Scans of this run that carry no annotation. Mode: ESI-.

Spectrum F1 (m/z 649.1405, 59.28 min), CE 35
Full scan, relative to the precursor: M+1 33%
1) 605.3307 100
2) 615.9844 20
3) 417.3563 14
4) 603.3055 11
5) 571.5862 7
6) 504.0475 7
7) 577.3149 5
8) 276.0571 5
9) 307.1507 5
10) 341.3425 4
11) 631.3870 4
12) 626.2971 3
13) 463.0336 3
14) 595.1213 3
15) 552.5581 3

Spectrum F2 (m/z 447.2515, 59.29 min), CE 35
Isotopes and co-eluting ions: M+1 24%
1) 279.2726 100

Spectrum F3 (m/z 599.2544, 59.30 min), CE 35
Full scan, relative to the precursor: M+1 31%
1) 567.2288 100
2) 275.1367 77
3) 257.1689 27
4) 309.2200 21
5) 581.3522 19
6) 323.2662 14
7) 291.2580 12
8) 563.3580 11
9) 213.0434 8
10) 539.3345 7
11) 549.3691 7
12) 555.1624 6
13) 566.2386 6
14) 487.4748 5
15) 557.4742 5
16) 243.1152 5
17) 289.0589 4
18) 324.7537 4
19) 359.3555 4

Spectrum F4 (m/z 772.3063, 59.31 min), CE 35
1) 513.2307 100
2) 514.2809 65
3) 512.1918 37
4) 511.1542 15
5) 495.2786 11
6) 754.5392 8
7) 496.3741 7
8) 494.1183 6
9) 753.4875 4
10) 460.2883 4
11) 477.3401 4
12) 728.4758 3
13) 260.1976 3
14) 478.4610 3

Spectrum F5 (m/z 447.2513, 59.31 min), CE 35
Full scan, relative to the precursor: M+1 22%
1) 279.2756 100

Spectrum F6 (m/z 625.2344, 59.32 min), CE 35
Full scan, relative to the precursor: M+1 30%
1) 309.2153 100
2) 487.1656 29
3) 594.6339 22
4) 607.2025 21
5) 592.3209 20
6) 545.2976 16
7) 257.1115 16
8) 274.7500 15
9) 470.2181 15
10) 426.9902 15
11) 585.9481 14
12) 478.0110 13
13) 606.4232 13
14) 616.3494 13
15) 599.4865 12
16) 603.1348 11
17) 548.3323 10
18) 579.1895 9
19) 556.4609 9
20) 291.1365 8
21) 536.2770 8
22) 526.9323 8
23) 608.4702 7
24) 521.6799 7
25) 565.3661 7
26) 611.6274 7
27) 435.4249 7
28) 543.4581 6

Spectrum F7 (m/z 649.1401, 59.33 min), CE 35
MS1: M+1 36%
1) 605.3475 100
2) 603.5313 14
3) 616.1672 13
4) 275.2694 11
5) 610.0805 8
6) 511.0435 7
7) 573.7448 5
8) 256.9558 5
9) 623.9429 5
10) 627.4039 4
11) 284.1531 4
12) 623.2888 4
13) 309.0981 4
14) 613.5140 3
15) 413.3574 3
16) 629.5999 3
17) 567.8150 3

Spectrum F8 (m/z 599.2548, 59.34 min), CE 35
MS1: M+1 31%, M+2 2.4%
1) 567.2158 100
2) 275.1748 72
3) 257.1491 36
4) 323.3087 32
5) 309.1587 29
6) 291.2184 13
7) 563.3330 12
8) 180.9790 11
9) 549.3235 11
10) 580.5925 11
11) 274.2402 10
12) 437.2658 10
13) 581.4943 10
14) 213.1710 5
15) 521.4409 3

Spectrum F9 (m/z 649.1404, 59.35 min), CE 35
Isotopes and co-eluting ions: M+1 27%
1) 605.2285 100
2) 487.1415 14
3) 387.0485 14
4) 631.3452 13
5) 482.8889 12
6) 630.4902 11
7) 275.1210 11
8) 607.1525 11
9) 519.9700 8
10) 417.2130 8
11) 646.9281 7
12) 587.2657 7
13) 575.2097 6
14) 596.3505 6
15) 616.3842 6
16) 608.1263 5
17) 535.2433 5
18) 625.8914 5
19) 255.1264 5
20) 372.7761 5
21) 569.8114 4
22) 413.2493 4
23) 617.3161 4
24) 550.4725 4
25) 213.2251 4
26) 545.2252 4
27) 391.0319 4
28) 285.1424 4

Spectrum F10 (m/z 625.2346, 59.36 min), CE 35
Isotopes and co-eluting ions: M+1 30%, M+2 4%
1) 309.2155 100
2) 615.8839 38
3) 607.1819 37
4) 275.1636 34
5) 608.4244 24
6) 470.3003 22
7) 581.5234 21
8) 487.1935 20
9) 478.2214 19
10) 465.6874 18
11) 584.0786 17
12) 291.1795 17
13) 592.3577 15
14) 575.3522 14
15) 452.9612 13
16) 257.2272 12
17) 553.5164 11
18) 560.2903 11
19) 591.5827 11
20) 494.7213 10
21) 439.6569 9
22) 563.2770 8
23) 594.9398 8
24) 616.5711 8
25) 480.2819 8
26) 518.8632 8
27) 539.1192 7
28) 469.1766 7

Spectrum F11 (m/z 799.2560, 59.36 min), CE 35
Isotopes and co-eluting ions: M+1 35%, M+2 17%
1) 781.3817 100
2) 509.1612 77
3) 755.3622 74
4) 669.3296 24
5) 780.4061 24
6) 737.3871 23
7) 257.1328 21
8) 379.2445 19
9) 327.1758 19
10) 490.3242 19
11) 457.1617 18
12) 491.2681 16
13) 289.0032 16
14) 411.1807 15
15) 541.3361 15
16) 387.2507 14
17) 581.2134 14
18) 721.5308 13
19) 754.3597 12
20) 747.3356 12
21) 473.3298 12
22) 703.2890 11
23) 447.2172 10
24) 474.4084 10
25) 489.1850 10
26) 345.3082 10
27) 475.2811 10
28) 465.3054 9

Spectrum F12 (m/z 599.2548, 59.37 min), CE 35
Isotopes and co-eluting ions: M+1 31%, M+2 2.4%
1) 567.2327 100
2) 275.1131 90
3) 568.1786 68
4) 256.9705 44
5) 309.1284 29
6) 323.2211 25
7) 549.3146 14
8) 291.2785 13
9) 276.1657 12
10) 581.3099 11
11) 582.4457 10
12) 180.9988 10
13) 324.2572 9
14) 258.0903 9
15) 539.3365 8
16) 213.1410 7
17) 550.2150 6
18) 292.0807 6
19) 471.2749 5
20) 337.3024 5
21) 310.2056 5
22) 583.5915 5
23) 555.1907 5
24) 564.4839 4
25) 554.0414 4
26) 438.0823 3

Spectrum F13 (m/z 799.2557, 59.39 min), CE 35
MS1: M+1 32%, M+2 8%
1) 781.4343 100
2) 755.4230 82
3) 509.3299 71
4) 491.2740 57
5) 780.4214 38
6) 379.2397 35
7) 669.3003 32
8) 754.5452 32
9) 508.2617 24
10) 411.2691 24
11) 475.1572 23
12) 457.3300 20
13) 447.2509 19
14) 541.1863 18
15) 721.5301 18
16) 489.2241 15
17) 547.3803 14
18) 256.9520 12
19) 387.2622 12
20) 763.2481 12
21) 431.2655 11
22) 507.2850 11
23) 307.1660 10
24) 327.1884 10
25) 737.2919 9
26) 377.2527 9
27) 523.3412 9
28) 301.1172 8

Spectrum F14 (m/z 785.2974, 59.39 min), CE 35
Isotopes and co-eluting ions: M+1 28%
1) 527.3392 100
2) 509.2208 10
3) 526.2003 8
4) 767.3550 6
5) 741.4123 5
6) 493.2816 3

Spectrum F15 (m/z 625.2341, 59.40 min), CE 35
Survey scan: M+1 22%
1) 309.2184 100
2) 509.3618 45
3) 275.0907 44
4) 577.7545 30
5) 560.7861 30
6) 607.2492 25
7) 593.2673 23
8) 443.3796 22
9) 401.3260 20
10) 616.3406 20
11) 581.3776 19
12) 519.3408 19
13) 560.0571 19
14) 497.3483 18
15) 465.3959 15
16) 257.0490 14
17) 608.8205 14
18) 422.1601 14
19) 439.3429 12
20) 525.8361 10
21) 463.3168 10
22) 427.2484 9
23) 461.3752 8
24) 487.6802 7
25) 563.0322 7
26) 213.1020 7
27) 579.7047 7
28) 380.4330 7

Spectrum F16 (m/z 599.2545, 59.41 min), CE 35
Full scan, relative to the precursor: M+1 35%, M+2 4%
1) 275.0301 100
2) 568.3186 69
3) 567.3127 67
4) 257.1076 55
5) 309.1269 36
6) 276.1067 21
7) 323.1978 20
8) 324.2435 16
9) 310.2377 14
10) 437.3182 13
11) 258.2081 12
12) 213.0194 7
13) 541.3957 7
14) 549.3840 7
15) 581.6478 7
16) 291.1594 7
17) 438.2008 6
18) 203.2124 6
19) 181.0596 6
20) 292.2457 5
21) 582.5095 4
22) 261.2721 3

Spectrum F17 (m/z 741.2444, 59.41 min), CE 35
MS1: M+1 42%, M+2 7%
1) 724.2010 100
2) 566.1873 57
3) 698.2836 48
4) 309.0385 45
5) 565.3493 44
6) 706.2514 27
7) 680.1606 24
8) 624.3817 18
9) 642.1929 18
10) 275.1924 17
11) 682.3367 16
12) 694.4794 15
13) 522.1293 14
14) 580.4459 14
15) 615.1632 10
16) 466.2990 8
17) 414.2913 7
18) 697.4612 7
19) 678.1624 6
20) 695.9211 6
21) 617.4412 6
22) 310.2078 6
23) 568.0235 6
24) 406.2645 5
25) 400.1741 5
26) 450.1924 5
27) 582.4373 5
28) 307.2410 5

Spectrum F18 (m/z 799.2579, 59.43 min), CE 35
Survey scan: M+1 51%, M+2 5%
1) 781.3089 100
2) 509.2006 77
3) 755.4218 66
4) 491.3289 33
5) 379.2651 31
6) 457.2668 31
7) 780.4045 23
8) 257.0958 21
9) 669.2205 19
10) 421.3160 16
11) 508.2272 16
12) 721.2567 16
13) 737.2930 15
14) 411.2241 15
15) 291.1611 13
16) 541.0651 13
17) 754.3652 13
18) 475.4000 12
19) 345.0765 12
20) 413.2155 12
21) 763.4048 10
22) 381.2336 10
23) 327.0950 9
24) 465.4368 9
25) 387.2057 9
26) 323.2834 9
27) 719.7482 9
28) 507.1316 9

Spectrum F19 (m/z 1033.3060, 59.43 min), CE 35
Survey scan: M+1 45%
1) 775.3674 100
2) 774.2193 13
3) 741.2823 9
4) 1015.4618 9
5) 645.2061 9
6) 756.7796 9
7) 757.4089 7
8) 989.3591 6
9) 723.1129 6
10) 709.2483 4
11) 971.4319 3

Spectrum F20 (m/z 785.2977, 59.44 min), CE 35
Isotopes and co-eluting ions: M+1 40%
1) 527.2745 100
2) 509.2178 11
3) 767.4644 9
4) 741.3183 6
5) 526.2781 5
6) 475.1860 3
7) 491.3272 3

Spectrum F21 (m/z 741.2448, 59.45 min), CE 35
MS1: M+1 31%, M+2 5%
1) 724.3340 100
2) 566.1431 87
3) 309.2490 51
4) 706.4078 42
5) 522.4484 42
6) 682.2715 35
7) 565.2440 35
8) 698.0011 33
9) 680.1527 22
10) 624.3871 21
11) 582.3318 19
12) 414.2779 18
13) 310.3063 18
14) 662.5056 17
15) 712.3948 14
16) 568.3234 13
17) 358.3572 13
18) 641.6924 11
19) 363.9128 11
20) 694.2495 10
21) 456.9767 10
22) 413.2402 9
23) 636.4382 9
24) 303.1693 9
25) 625.7842 7
26) 511.5502 7
27) 698.7728 7
28) 644.3862 7

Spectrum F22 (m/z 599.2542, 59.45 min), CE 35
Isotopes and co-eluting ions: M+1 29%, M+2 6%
1) 275.2167 100
2) 567.2587 95
3) 568.2534 78
4) 257.0923 51
5) 324.3616 25
6) 309.2400 23
7) 276.2489 23
8) 323.1530 20
9) 549.1788 20
10) 291.3346 18
11) 310.2276 16
12) 258.1174 15
13) 582.3464 15
14) 213.0493 14
15) 581.5112 12
16) 539.3340 12
17) 261.2948 10
18) 564.2968 10
19) 181.1267 10
20) 550.2823 9
21) 554.2470 8
22) 556.5351 8
23) 460.4570 7
24) 308.1543 5
25) 506.3126 5
26) 307.2333 5
27) 538.3625 4
28) 427.9530 4

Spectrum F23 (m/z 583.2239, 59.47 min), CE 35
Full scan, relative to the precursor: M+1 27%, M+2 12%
1) 254.9933 100
2) 309.2248 33
3) 273.1448 19
4) 227.0573 18
5) 310.1306 14
6) 311.0626 13
7) 275.2227 12
8) 567.3303 9
9) 211.1473 8
10) 566.3438 7
11) 276.2605 5
12) 307.2451 4
13) 257.0908 3

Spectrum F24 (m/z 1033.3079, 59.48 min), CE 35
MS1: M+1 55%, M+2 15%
1) 775.2502 100
2) 741.1683 12
3) 757.2748 11
4) 1015.2532 10
5) 645.2020 8
6) 989.3882 7
7) 774.2462 6
8) 723.3731 6
9) 903.1277 4
10) 971.3801 4

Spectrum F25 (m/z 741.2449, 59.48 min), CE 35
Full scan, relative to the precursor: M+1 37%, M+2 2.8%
1) 724.3133 100
2) 566.1382 94
3) 309.0762 54
4) 706.2327 50
5) 698.2706 33
6) 694.5084 25
7) 680.3495 25
8) 723.6741 23
9) 662.3383 22
10) 310.2818 21
11) 522.2589 20
12) 624.2230 20
13) 682.4149 19
14) 565.1991 18
15) 487.2798 18
16) 568.5196 12
17) 358.1262 10
18) 511.1491 9
19) 520.4041 9
20) 567.9158 9
21) 275.0128 8
22) 688.0871 8
23) 626.3098 8
24) 484.3556 7
25) 556.3027 7
26) 593.3270 7
27) 436.2917 7
28) 642.0795 6

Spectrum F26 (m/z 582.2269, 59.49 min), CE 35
1) 308.1708 100
2) 307.3185 90
3) 179.0027 68
4) 253.8876 63
5) 556.1911 46
6) 438.4385 46
7) 453.4127 44
8) 525.1116 42
9) 273.8303 40
10) 256.1396 40
11) 446.4053 40
12) 306.1282 30
13) 412.2717 25
14) 564.3770 25
15) 536.8943 23
16) 410.3481 19
17) 362.1433 19
18) 399.1968 18
19) 358.8430 16
20) 435.9892 13
21) 403.2109 11
22) 468.1564 10
23) 538.3384 10
24) 545.4456 10
25) 486.4030 7
26) 535.9153 7

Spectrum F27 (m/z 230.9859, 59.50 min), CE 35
1) 187.0460 100
2) 185.0341 65
3) 216.1806 63
4) 181.0953 44
5) 210.7820 40
6) 230.9845 34
7) 175.0151 12
8) 189.0298 12
9) 116.9248 11
10) 197.2443 10
11) 172.9768 8
12) 169.1247 8
13) 188.0412 8
14) 131.0092 7
15) 150.9634 6
16) 147.1605 5
17) 140.9972 4
18) 143.1014 4
19) 190.9694 3
20) 156.9313 3

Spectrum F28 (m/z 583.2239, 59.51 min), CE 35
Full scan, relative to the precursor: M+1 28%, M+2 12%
1) 309.0609 100
2) 307.1915 29
3) 275.1403 25
4) 257.1520 14
5) 565.2821 13
6) 291.1551 8
7) 324.9196 5
8) 213.0772 5
9) 273.1333 4
10) 469.2404 3
11) 255.1051 3

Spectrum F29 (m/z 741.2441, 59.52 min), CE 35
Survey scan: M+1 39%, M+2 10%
1) 565.2005 100
2) 723.2734 92
3) 705.3867 33
4) 309.1115 30
5) 521.2762 25
6) 641.3060 24
7) 697.3185 21
8) 661.2767 18
9) 623.3137 18
10) 693.2224 16
11) 275.1440 16
12) 681.1565 14
13) 679.3442 13
14) 413.2971 11
15) 643.2438 10
16) 567.3460 9
17) 711.3444 7
18) 371.1976 7
19) 357.3019 7
20) 583.3735 7
21) 465.2740 6
22) 417.3541 6
23) 447.2831 5
24) 663.2066 5
25) 291.1779 5
26) 553.3187 5
27) 511.3430 5
28) 403.3010 5

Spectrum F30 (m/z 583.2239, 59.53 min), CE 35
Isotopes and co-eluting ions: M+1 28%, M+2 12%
1) 255.1123 100
2) 309.0941 28
3) 227.0919 24
4) 566.9732 17
5) 273.1139 16
6) 311.0945 13
7) 257.2200 9
8) 310.0791 9
9) 275.1860 6
10) 211.0524 5
11) 254.0308 4

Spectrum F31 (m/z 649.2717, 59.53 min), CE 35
1) 275.1873 100
2) 605.2713 99
3) 373.3510 43
4) 257.1812 28
5) 274.2581 16
6) 631.0935 11
7) 309.2421 8
8) 213.0791 6
9) 519.2938 6
10) 591.2568 3
11) 629.2222 3

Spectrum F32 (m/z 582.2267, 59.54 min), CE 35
1) 308.2438 100
2) 564.3354 58
3) 307.1745 29
4) 369.4217 20
5) 304.8682 20
6) 319.2337 17
7) 256.1469 16
8) 536.3819 15
9) 274.2332 14
10) 535.6220 13
11) 255.1489 11
12) 479.1911 11
13) 229.1431 10
14) 396.2807 10
15) 556.6425 9
16) 538.1905 8
17) 418.1710 8
18) 351.1642 7
19) 357.3784 7
20) 230.2494 7
21) 290.0606 7
22) 512.9935 6
23) 360.3484 6
24) 461.3510 6
25) 222.1381 5
26) 519.3737 5
27) 511.1960 5
28) 454.3993 5

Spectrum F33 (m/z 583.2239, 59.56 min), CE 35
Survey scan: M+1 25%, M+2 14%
1) 309.1166 100
2) 307.1638 20
3) 275.0813 19
4) 257.1335 17
5) 565.2944 6
6) 291.1563 6
7) 325.1492 5
8) 181.0108 4
9) 469.3558 4
10) 431.1835 4
11) 255.0671 4
12) 539.2979 3

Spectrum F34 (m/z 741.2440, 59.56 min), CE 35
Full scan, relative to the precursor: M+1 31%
1) 565.1202 100
2) 723.2186 97
3) 705.2855 46
4) 309.1760 35
5) 521.2831 28
6) 697.2507 25
7) 681.3381 23
8) 661.3242 20
9) 623.3113 19
10) 413.4113 17
11) 693.4294 16
12) 275.1709 15
13) 511.2550 15
14) 567.4427 15
15) 641.2663 15
16) 679.2703 12
17) 465.2799 10
18) 483.3640 9
19) 619.4664 9
20) 663.4421 8
21) 421.2283 7
22) 395.3141 7
23) 553.1746 7
24) 583.5358 6
25) 711.2236 6
26) 257.1572 6
27) 643.4193 6
28) 369.1534 6

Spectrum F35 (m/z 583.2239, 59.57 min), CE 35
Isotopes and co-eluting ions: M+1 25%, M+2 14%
1) 255.1210 100
2) 309.1480 39
3) 273.1610 26
4) 227.0725 19
5) 567.1492 16
6) 311.1698 12
7) 254.1994 12
8) 310.1301 11
9) 275.1599 6
10) 211.0187 6
11) 257.0789 5
12) 307.2340 4
13) 308.1467 4
14) 276.0939 3
15) 258.3143 3
16) 183.1482 3
17) 523.5001 3

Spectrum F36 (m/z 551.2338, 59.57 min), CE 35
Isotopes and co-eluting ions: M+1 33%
1) 507.3745 100

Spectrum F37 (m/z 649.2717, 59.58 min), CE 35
1) 605.2365 100
2) 275.1384 84
3) 373.3926 24
4) 256.9789 13
5) 631.4534 6
6) 519.4573 5
7) 488.1846 4
8) 569.2172 4
9) 308.9416 4

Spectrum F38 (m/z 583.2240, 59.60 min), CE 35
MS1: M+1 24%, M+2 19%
1) 309.2217 100
2) 307.1082 29
3) 275.1813 22
4) 257.1612 14
5) 565.3659 12
6) 291.0955 9
7) 308.2024 8
8) 255.0638 8
9) 539.4161 4
10) 325.0511 4
11) 431.2931 3

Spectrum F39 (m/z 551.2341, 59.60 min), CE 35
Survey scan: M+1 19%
1) 507.3588 100

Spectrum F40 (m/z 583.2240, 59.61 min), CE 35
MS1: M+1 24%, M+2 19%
1) 309.1132 100
2) 275.0300 46
3) 310.1739 42
4) 308.1755 40
5) 307.2354 38
6) 257.0175 23
7) 566.2610 22
8) 291.1385 18
9) 254.1459 11
10) 374.9036 11
11) 565.1659 10
12) 180.9459 10
13) 551.3773 9
14) 258.1852 9
15) 438.0234 9
16) 275.9796 8
17) 255.1134 8
18) 271.9592 7
19) 469.4174 6
20) 521.1702 6
21) 274.3284 6
22) 325.1678 6
23) 226.0515 5
24) 488.1716 5
25) 562.7220 5
26) 256.1920 4
27) 378.1379 4
28) 435.4666 4

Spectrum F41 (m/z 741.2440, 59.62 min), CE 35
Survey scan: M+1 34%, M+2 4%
1) 723.2880 100
2) 565.1752 98
3) 309.0916 33
4) 521.1451 31
5) 705.2341 29
6) 697.0551 27
7) 567.3135 22
8) 275.1483 20
9) 483.2628 18
10) 564.4568 16
11) 661.3107 16
12) 679.1689 15
13) 623.3637 14
14) 711.4228 13
15) 641.4269 12
16) 681.1207 11
17) 413.2651 9
18) 693.3347 8
19) 610.8784 7
20) 718.9952 7
21) 553.4091 7
22) 361.1429 5
23) 501.1807 5
24) 421.2321 5
25) 581.4028 5
26) 353.3024 5
27) 457.0912 4
28) 403.3396 4

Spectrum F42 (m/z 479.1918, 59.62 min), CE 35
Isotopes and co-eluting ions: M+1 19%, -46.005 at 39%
1) 461.3280 100
2) 433.2886 93
3) 435.1629 77
4) 229.1753 55
5) 325.1949 55
6) 419.3601 33
7) 341.2484 29
8) 443.1730 22
9) 327.1396 21
10) 407.3803 21
11) 357.1055 18
12) 459.9615 17
13) 303.2011 17
14) 432.4604 16
15) 456.5065 16
16) 343.1108 15
17) 309.2720 13
18) 447.3906 12
19) 307.3080 9
20) 417.2233 9
21) 418.0553 8
22) 344.2976 8
23) 444.1149 8
24) 378.2204 6
25) 393.2648 5
26) 445.5317 5

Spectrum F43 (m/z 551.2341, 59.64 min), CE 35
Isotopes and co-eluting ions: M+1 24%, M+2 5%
1) 507.3618 100

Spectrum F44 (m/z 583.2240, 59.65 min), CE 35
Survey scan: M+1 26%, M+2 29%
1) 309.1797 100
2) 310.1433 85
3) 254.1271 53
4) 566.3327 51
5) 308.2738 46
6) 275.1967 44
7) 307.2621 37
8) 257.2390 21
9) 291.0267 20
10) 565.2888 19
11) 431.4132 17
12) 255.1532 16
13) 540.3893 13
14) 276.2522 13
15) 454.4747 12
16) 226.0789 11
17) 257.9675 10
18) 255.9725 9
19) 462.7235 8
20) 326.1323 8
21) 291.8727 7
22) 181.0927 7
23) 523.7307 7
24) 536.3525 6
25) 539.4369 6
26) 413.0820 6
27) 209.8986 6
28) 504.5579 6

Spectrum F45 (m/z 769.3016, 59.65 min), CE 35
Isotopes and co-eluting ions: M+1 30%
1) 511.3462 100
2) 493.2926 13
3) 510.3821 7
4) 725.3571 5
5) 751.2055 4
6) 259.2275 3
7) 709.3926 3

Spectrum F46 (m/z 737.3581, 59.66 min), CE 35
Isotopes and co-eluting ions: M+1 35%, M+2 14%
1) 691.3604 100
2) 649.3509 93
3) 693.2551 68
4) 722.5538 58
5) 309.1307 50
6) 675.3661 46
7) 694.8871 42
8) 717.6390 42
9) 719.5535 38
10) 639.3263 33
11) 677.4643 31
12) 605.3589 28
13) 588.7868 26
14) 487.3243 25
15) 718.8467 24
16) 661.4949 22
17) 466.8937 22
18) 670.1780 22
19) 431.4670 18
20) 709.5384 17
21) 705.0665 14
22) 444.4620 13
23) 509.2212 12
24) 720.3978 11
25) 621.2664 11
26) 657.0579 9
27) 641.2805 8
28) 664.0974 7

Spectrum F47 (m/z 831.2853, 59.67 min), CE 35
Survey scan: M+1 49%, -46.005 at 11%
1) 813.4032 100
2) 799.2894 100
3) 509.3032 39
4) 781.3598 33
5) 491.2194 30
6) 812.3439 28
7) 787.3882 22
8) 701.1121 17
9) 755.1047 16
10) 797.5186 14
11) 475.0591 13
12) 669.3031 13
13) 327.2106 13
14) 413.2917 12
15) 613.1241 10
16) 257.1226 10
17) 379.2474 9
18) 508.2632 9
19) 711.2726 9
20) 768.8844 9
21) 387.4507 9
22) 786.6237 9
23) 779.9851 8
24) 743.2631 8
25) 345.2222 8
26) 737.3492 8
27) 679.5405 7
28) 795.0246 7

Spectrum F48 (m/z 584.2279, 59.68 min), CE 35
1) 309.0468 100
2) 254.0958 79
3) 307.1309 71
4) 275.2425 60
5) 310.2479 56
6) 566.2834 46
7) 565.2825 44
8) 308.0991 39
9) 255.0334 28
10) 225.9964 28
11) 181.0583 23
12) 256.7141 21
13) 552.4055 19
14) 547.4991 18
15) 272.1387 16
16) 431.1115 16
17) 375.7246 15
18) 562.0143 15
19) 273.2827 15
20) 453.3816 11
21) 325.2977 11
22) 470.4974 11
23) 432.3403 10
24) 449.3173 10
25) 376.4587 9
26) 227.0419 9
27) 487.0371 9
28) 563.1750 9

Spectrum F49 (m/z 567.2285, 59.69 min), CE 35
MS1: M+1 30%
1) 309.0969 100
2) 275.1488 39
3) 257.0347 35
4) 549.4175 33
5) 523.3876 18
6) 521.1123 14
7) 548.7839 11
8) 213.0235 11
9) 421.3881 10
10) 471.4148 8
11) 291.2481 7
12) 551.4760 7
13) 326.9254 7
14) 489.2190 6
15) 181.1202 6
16) 437.4041 5
17) 461.5082 5
18) 268.9868 4
19) 531.6273 4
20) 359.3120 4
21) 537.1755 3
22) 187.2037 3
23) 470.3245 3
24) 253.1040 3
25) 512.1180 3
26) 533.4284 3

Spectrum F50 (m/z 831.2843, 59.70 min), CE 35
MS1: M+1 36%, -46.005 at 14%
1) 813.2943 100
2) 799.4622 55
3) 781.3302 30
4) 812.4164 27
5) 798.7442 21
6) 787.4604 20
7) 379.2045 20
8) 509.2192 20
9) 491.2492 19
10) 755.3882 13
11) 508.2949 10
12) 475.1278 9
13) 257.1753 9
14) 386.9432 8
15) 355.3178 8
16) 780.2114 8
17) 669.3737 8
18) 701.2445 8
19) 769.4886 8
20) 347.2191 7
21) 457.2360 7
22) 651.2658 7
23) 768.5523 7
24) 413.3347 6
25) 737.3826 6
26) 786.6354 6
27) 710.7999 6
28) 743.3481 6

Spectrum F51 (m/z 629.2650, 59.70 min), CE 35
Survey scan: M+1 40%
1) 353.2965 100
2) 275.0653 19
3) 611.2546 10
4) 257.0168 5
5) 354.3351 4
6) 597.3124 4

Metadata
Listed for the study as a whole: Petroselinum crispum, blank sample
MS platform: LTQ-FT (Thermo Fisher Scientific)
This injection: cultivar: Paramount; treatment: cultivation shelf grown, 15N labeled; organism: Petroselinum crispum; tissue: root
Dataset: LC-MS analysis of parsley
Accession: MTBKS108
